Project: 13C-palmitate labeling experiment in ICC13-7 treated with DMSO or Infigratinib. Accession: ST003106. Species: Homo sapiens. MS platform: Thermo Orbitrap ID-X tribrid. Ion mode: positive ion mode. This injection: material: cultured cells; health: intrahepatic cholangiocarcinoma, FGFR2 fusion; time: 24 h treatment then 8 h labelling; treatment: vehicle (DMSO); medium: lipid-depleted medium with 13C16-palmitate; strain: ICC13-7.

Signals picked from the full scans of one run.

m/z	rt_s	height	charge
409.248	590	1.9e3	-
420.289	590	1.6e3	-
427.186	595	6.2e5	-
429.192	595	3.4e5	1
239.106	595	7.0e4	1
404.171	595	1.4e4	1
413.142	595	8.0e3	-
400.211	595	3.8e3	-
429.157	599	5.4e4	-
418.185	599	4.9e4	1
425.206	599	3.2e4	-
429.246	599	2.8e4	-
412.105	599	2.2e4	-
416.192	599	1.3e4	-
424.248	599	1.2e4	-
420.226	599	8.8e3	-
430.154	599	7.0e3	-
430.175	599	7.0e3	-
416.206	599	3.6e3	-
422.205	604	4.2e5	1
404.195	604	1.8e5	1
405.134	604	1.5e5	1
413.165	604	1.4e5	1
430.191	604	1.2e5	1
411.129	604	8.0e4	-
410.153	604	7.5e4	-
413.184	604	6.9e4	1
415.216	604	5.4e4	1
436.221	604	5.4e4	1
425.184	604	4.7e4	1
425.139	604	4.6e4	1
412.168	604	4.1e4	-
419.150	604	3.6e4	1
432.226	604	3.3e4	1
402.196	604	2.9e4	-
401.184	604	2.6e4	-
403.179	604	2.4e4	-
407.173	604	2.0e4	-
423.205	604	1.8e4	1
416.175	604	1.7e4	-
416.373	604	1.6e4	1
439.071	604	1.6e4	-
432.152	604	1.5e4	-
428.175	604	1.3e4	-
439.201	604	1.2e4	-
432.147	604	1.1e4	-
418.249	604	1.1e4	-
408.134	604	1.0e4	-
435.131	604	9.2e3	-
420.144	604	8.6e3	-
424.191	604	8.3e3	-
400.244	604	8.0e3	-
419.316	604	7.7e3	-
409.170	604	7.0e3	-
438.075	604	6.3e3	-
427.216	604	5.4e3	-
417.134	604	5.0e3	-
426.184	604	5.0e3	-
428.249	604	4.9e3	-
424.158	604	4.7e3	-
395.154	604	2.7e3	-
377.143	604	2.1e3	-
369.113	604	2.0e3	1
434.150	608	5.9e4	-
402.179	608	3.5e4	-
404.175	608	1.9e4	1
411.147	608	1.9e4	-
418.210	608	1.8e4	-
427.152	608	1.6e4	-
430.210	608	1.3e4	1
404.231	608	8.6e3	-
436.190	608	7.8e3	-
420.135	608	5.7e3	-
416.149	608	3.6e3	-
427.200	608	3.5e3	-
401.262	608	3.4e3	-
406.145	608	3.1e3	-
435.146	613	2.1e5	1
401.200	613	6.1e4	1
420.198	613	2.5e4	-
429.110	613	1.9e4	-
408.238	613	1.8e4	-
432.116	613	1.8e4	-
413.200	613	1.8e4	-
428.195	613	1.2e4	-
400.200	613	1.0e4	-
409.270	613	9.3e3	-
422.254	613	8.4e3	-
423.183	613	7.6e3	-
423.075	613	7.4e3	-
414.105	613	6.1e3	-
416.157	613	4.7e3	-
439.353	613	3.4e3	-
427.161	618	2.3e6	1
409.185	618	4.1e4	-
436.175	618	1.5e4	-
418.191	618	1.4e4	-
413.139	618	1.3e4	-
425.145	618	1.1e4	-
436.146	618	1.1e4	1
409.131	618	1.0e4	-
429.122	618	9.9e3	-
413.171	618	9.3e3	-
435.093	618	9.2e3	-
439.219	618	8.4e3	-
422.161	618	8.3e3	-
401.139	618	8.0e3	-
425.199	618	5.2e3	-
416.214	618	5.1e3	-
417.178	618	3.9e3	-
413.190	618	3.4e3	-
433.201	622	1.6e6	1
409.150	622	5.3e5	1
428.160	622	7.6e4	-
422.165	622	3.8e4	1
439.201	622	2.5e4	2
421.185	622	2.4e4	-
425.163	622	1.9e4	-
427.152	622	1.4e4	-
411.111	622	1.3e4	-
412.178	622	1.2e4	-
431.384	622	9.7e3	-
415.218	622	9.6e3	-
414.196	622	9.0e3	-
414.142	622	7.1e3	-
431.150	622	7.0e3	-
439.101	622	6.3e3	-
419.131	622	4.8e3	-
406.222	622	3.7e3	-
421.687	622	3.6e3	-
408.149	627	1.6e5	1
426.160	627	7.9e4	-
409.186	627	4.4e4	-
412.115	627	3.8e4	1
403.185	627	3.5e4	-
407.153	627	3.5e4	1
415.185	627	3.0e4	2
403.230	627	2.9e4	-
406.182	627	2.0e4	1
420.190	627	1.2e4	-
422.212	627	8.3e3	-
434.186	627	7.1e3	-
427.116	627	6.7e3	-
431.250	627	5.1e3	-
435.153	631	1.3e4	-
406.191	631	1.3e4	-
429.122	631	1.2e4	-
404.228	631	3.9e3	-
439.210	631	2.6e3	-
421.201	636	1.0e6	-
434.198	636	5.7e4	-
422.198	636	3.9e4	-
431.107	636	2.4e4	-
420.159	636	1.0e4	-
433.192	636	8.6e3	-
433.114	636	7.7e3	-
403.687	636	5.7e3	-
277.137	636	1.6e3	1
435.208	640	5.2e4	1
421.207	640	2.7e4	-
409.138	640	1.8e4	-
425.090	640	9.6e3	-
361.169	640	6.4e3	1
289.137	640	4.0e3	1
410.182	640	2.6e3	-
349.169	640	2.4e3	1
301.137	640	1.7e3	-
400.211	645	2.1e4	-
427.191	645	1.7e4	-
426.195	645	4.4e3	-
373.169	645	3.9e3	1
415.115	645	2.8e3	-
400.115	654	2.8e5	1
434.053	654	5.4e4	1
422.097	654	4.7e4	-
403.125	654	3.8e4	-
419.075	654	3.1e4	-
404.128	654	2.0e4	-
416.089	654	1.9e4	-
429.110	654	1.8e4	-
416.080	654	1.0e4	-
401.102	654	8.8e3	-
423.110	659	2.2e5	-
414.131	659	8.8e4	-
422.114	659	6.0e4	-
408.168	659	5.2e4	-
437.126	659	3.1e4	-
404.180	659	3.0e4	-
420.180	659	2.6e4	-
411.111	659	1.5e4	-
429.122	659	1.4e4	-
426.073	659	8.9e3	-
411.129	659	7.5e3	-
418.195	659	7.4e3	-
403.180	659	4.6e3	-
432.081	659	3.5e3	-
436.175	663	1.9e6	-
427.161	663	9.5e5	1
409.150	663	3.1e5	1
410.099	663	1.3e5	1
418.155	663	1.3e5	-
438.171	663	7.1e4	-
432.170	663	4.0e4	1
428.160	663	3.5e4	-
417.158	663	3.3e4	1
413.184	663	2.7e4	1
428.110	663	2.2e4	-
416.206	663	2.1e4	-
438.179	663	2.0e4	-
423.209	663	1.7e4	-
417.271	663	1.3e4	-
431.174	663	1.2e4	-
401.184	663	9.3e3	-
400.244	663	7.9e3	-
422.160	663	7.9e3	-
416.175	663	7.7e3	-
432.226	663	7.3e3	-
439.219	663	7.2e3	-
420.190	663	6.1e3	-
416.373	663	5.7e3	-
404.201	663	5.1e3	-
407.125	663	5.0e3	-
432.245	663	5.0e3	-
400.144	663	4.8e3	-
402.246	663	4.3e3	-
434.247	663	3.6e3	-
415.200	663	2.7e3	-
405.134	668	6.3e4	1
439.101	668	4.5e4	-
410.141	668	2.5e4	1
430.191	668	2.1e4	1
425.206	668	1.2e4	-
404.152	668	9.5e3	-
402.233	668	9.3e3	-
427.167	668	9.1e3	-
402.190	668	8.8e3	-
412.168	668	8.1e3	-
424.193	668	7.8e3	-
413.140	668	7.3e3	-
431.152	668	7.2e3	-
429.195	668	6.3e3	-
425.195	668	5.3e3	-
439.703	668	4.3e3	-
408.176	668	3.4e3	-
406.128	673	5.3e5	1
434.180	673	4.4e5	1
417.209	673	1.1e5	1
404.195	673	7.3e4	1
429.201	673	5.1e4	-
413.164	673	3.1e4	-
436.221	673	2.0e4	-
415.216	673	1.3e4	-
425.190	673	9.9e3	-
427.136	673	7.7e3	-
436.150	673	7.0e3	-
408.143	673	6.1e3	-
418.131	673	5.9e3	-
401.205	673	5.4e3	-
401.139	673	4.0e3	-
409.189	673	3.0e3	-
422.042	673	2.9e3	-
255.101	673	2.7e3	-
411.181	673	1.8e3	-
424.138	678	4.7e4	1
410.130	678	8.3e3	1
430.117	678	6.6e3	-
429.113	678	5.8e3	-
405.101	678	4.2e3	-
410.167	678	3.8e3	-
406.119	678	3.5e3	-
417.231	678	2.6e3	-
401.184	682	7.9e3	-
419.225	682	7.5e3	1
401.177	682	7.0e3	-
414.143	682	1.8e3	-
403.230	687	2.6e4	1
433.138	687	2.1e3	-
430.247	692	1.5e4	-
418.210	692	1.4e4	-
404.112	692	6.8e3	-
425.143	692	6.7e3	-
417.246	692	4.8e3	-
419.138	692	3.9e3	-
401.214	697	6.9e4	1
410.177	697	5.7e3	-
420.047	697	3.6e3	-
408.144	702	6.1e5	-
410.150	702	1.4e5	1
430.125	702	2.9e4	-
434.162	702	7.1e3	-
405.635	707	2.0e5	-
406.136	707	4.7e4	-
258.110	707	2.4e4	1
419.215	707	1.6e4	-
414.211	707	1.3e4	-
430.230	707	8.5e3	-
410.159	716	7.9e4	-
401.159	716	7.1e4	1
411.162	716	4.0e4	-
412.166	716	2.2e4	-
338.050	716	9.2e3	-
340.047	716	7.2e3	-
336.053	716	4.5e3	-
342.044	716	3.0e3	-
280.092	716	1.5e3	1
202.078	716	1.1e3	-
285.047	716	1.1e3	-
437.188	721	1.0e4	-
414.065	721	5.4e3	-
412.143	725	2.4e4	-
405.209	730	9.9e4	1
417.157	730	1.3e4	-
365.107	730	1.3e3	-
427.161	735	1.8e6	1
409.150	735	4.5e5	1
418.155	735	7.7e4	1
428.160	735	5.6e4	-
413.184	735	4.1e4	1
419.088	735	3.4e4	-
404.168	735	2.9e4	-
432.170	735	2.8e4	-
410.150	735	2.6e4	-
413.083	735	2.2e4	-
424.138	735	2.2e4	-
423.110	735	2.0e4	-
425.184	735	2.0e4	-
432.226	735	1.9e4	-
423.205	735	1.4e4	1
400.098	735	1.3e4	1
408.135	735	1.1e4	-
407.173	735	1.1e4	-
419.144	735	1.0e4	-
400.144	735	1.0e4	-
369.158	735	9.8e3	1
437.125	735	8.4e3	-
439.065	735	8.1e3	-
401.214	735	7.5e3	-
422.051	735	7.4e3	-
422.161	735	7.3e3	-
407.076	735	6.9e3	-
421.146	735	6.6e3	-
351.147	735	6.4e3	1
411.128	735	5.4e3	-
400.244	735	5.3e3	-
402.234	735	5.3e3	-
413.103	735	5.2e3	-
404.095	735	4.9e3	-
415.136	735	4.7e3	-
387.124	735	3.5e3	-
405.091	735	3.2e3	-
387.168	735	2.8e3	-
403.230	735	2.7e3	-
365.163	735	2.6e3	1
425.666	735	2.3e3	-
369.113	735	2.0e3	1
258.110	735	1.8e3	-
422.205	739	1.7e5	1
405.134	739	8.5e4	1
403.195	739	4.6e4	1
436.221	739	4.0e4	1
425.139	739	2.8e4	1
419.150	739	2.2e4	-
418.160	739	2.1e4	2
427.166	739	2.1e4	-
418.210	739	1.7e4	-
430.247	739	1.7e4	1
401.184	739	1.5e4	1
402.210	739	1.2e4	1
413.139	739	1.0e4	-
436.085	739	9.4e3	-
409.135	739	7.5e3	-
293.146	739	6.4e3	-
419.164	739	6.2e3	-
431.236	739	5.6e3	-
415.068	739	4.0e3	-
429.122	739	3.9e3	-
432.153	739	3.5e3	-
416.225	739	3.2e3	-
415.199	739	3.2e3	-
437.110	739	3.0e3	-
416.177	739	3.0e3	-
315.127	739	2.3e3	-
383.173	739	1.3e3	-
434.144	744	1.3e6	1
400.158	744	4.0e5	1
404.195	744	2.4e5	1
401.150	744	1.5e5	-
422.135	744	1.2e5	-
416.133	744	1.9e4	1
432.280	744	1.6e4	1
437.101	744	1.6e4	-
419.133	744	1.1e4	1
432.220	744	7.7e3	-
411.112	744	3.8e3	-
424.158	744	3.6e3	-
424.363	744	3.5e3	-
428.249	744	2.8e3	-
439.072	744	2.7e3	-
407.103	744	2.7e3	-
412.113	748	4.0e5	1
